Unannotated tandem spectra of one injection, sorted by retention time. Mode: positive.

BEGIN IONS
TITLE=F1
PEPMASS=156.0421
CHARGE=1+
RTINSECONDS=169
156.0423 100
113.9638 49
72.9375 42
131.9742 27
74.0969 17
150.9689 16
90.9478 15
132.9581 12
130.0631 12
70.9581 3
111.9847 3
115.9639 3
96.9688 2
110.0706 2
73.0757 2
END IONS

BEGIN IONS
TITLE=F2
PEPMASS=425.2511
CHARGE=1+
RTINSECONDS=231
425.2521 100
90.9770 10
352.6982 7
133.9504 7
147.0032 7
246.0971 7
END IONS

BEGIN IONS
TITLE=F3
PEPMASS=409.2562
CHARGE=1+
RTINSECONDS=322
409.2564 100
269.1354 3
245.8174 1
341.9766 1
252.0580 1
END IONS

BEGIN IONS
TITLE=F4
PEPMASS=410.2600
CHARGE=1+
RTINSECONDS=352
321.1673 100
410.2552 63
322.1710 25
100.1124 25
309.1666 14
169.0475 4
228.9020 4
142.1231 4
225.1119 4
295.1523 4
321.2041 4
226.0415 3
END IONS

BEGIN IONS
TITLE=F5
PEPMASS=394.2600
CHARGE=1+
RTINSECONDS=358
394.2645 100
351.0957 4
210.9759 4
299.2036 3
END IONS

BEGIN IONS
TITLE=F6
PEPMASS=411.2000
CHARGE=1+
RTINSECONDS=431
336.1706 100
411.2054 77
215.0212 64
243.0167 56
157.0160 48
201.0058 46
257.0322 44
181.0524 41
229.0369 39
195.0683 38
189.0061 38
171.0313 36
185.0108 35
167.0365 35
131.0003 33
337.1716 30
153.0202 28
243.0522 27
203.0212 26
169.0164 26
140.9847 25
143.0005 24
END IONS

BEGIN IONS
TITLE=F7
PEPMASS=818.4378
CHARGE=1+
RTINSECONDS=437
325.2118 100
88.9975 24
62.9821 17
162.9072 10
326.2161 6
818.4399 5
428.1619 5
91.9289 4
612.0833 3
END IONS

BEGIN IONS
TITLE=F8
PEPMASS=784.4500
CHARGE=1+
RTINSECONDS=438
184.0735 100
319.1955 45
337.2055 30
86.0966 22
393.2321 8
637.3906 7
621.6484 6
89.8676 5
59.9895 4
END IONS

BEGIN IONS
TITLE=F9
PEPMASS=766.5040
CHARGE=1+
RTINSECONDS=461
336.1752 100
339.2897 47
337.1829 44
355.1938 41
335.1678 23
55.9350 22
410.2122 19
334.1606 19
90.9480 17
72.9376 12
354.1847 11
256.0756 11
238.0666 7
151.9768 6
252.0807 5
69.0703 5
659.1321 4
353.1795 4
71.9296 4
411.2183 4
83.0860 4
269.0818 4
END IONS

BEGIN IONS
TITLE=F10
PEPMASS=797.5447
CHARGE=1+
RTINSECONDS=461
339.2212 100
321.2102 68
395.2473 30
441.2525 17
340.2246 9
357.2338 5
322.2130 5
END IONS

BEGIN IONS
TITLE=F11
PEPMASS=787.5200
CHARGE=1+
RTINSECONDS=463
184.0736 100
339.2207 13
86.0967 12
321.2107 10
395.2474 7
124.9999 4
END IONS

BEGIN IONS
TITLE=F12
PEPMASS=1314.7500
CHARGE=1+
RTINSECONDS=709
226.9518 100
158.9648 38
90.9766 33
362.9268 7
207.1092 4
227.9524 4
188.2072 4
END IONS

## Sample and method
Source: Mus musculus
Instrument: Q Exactive
Method: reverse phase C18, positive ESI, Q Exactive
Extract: methanol-water (1:1)
Material: esophagus
Project: ABX 3D Mouse Plates 1-16
Keywords: 3DMouse
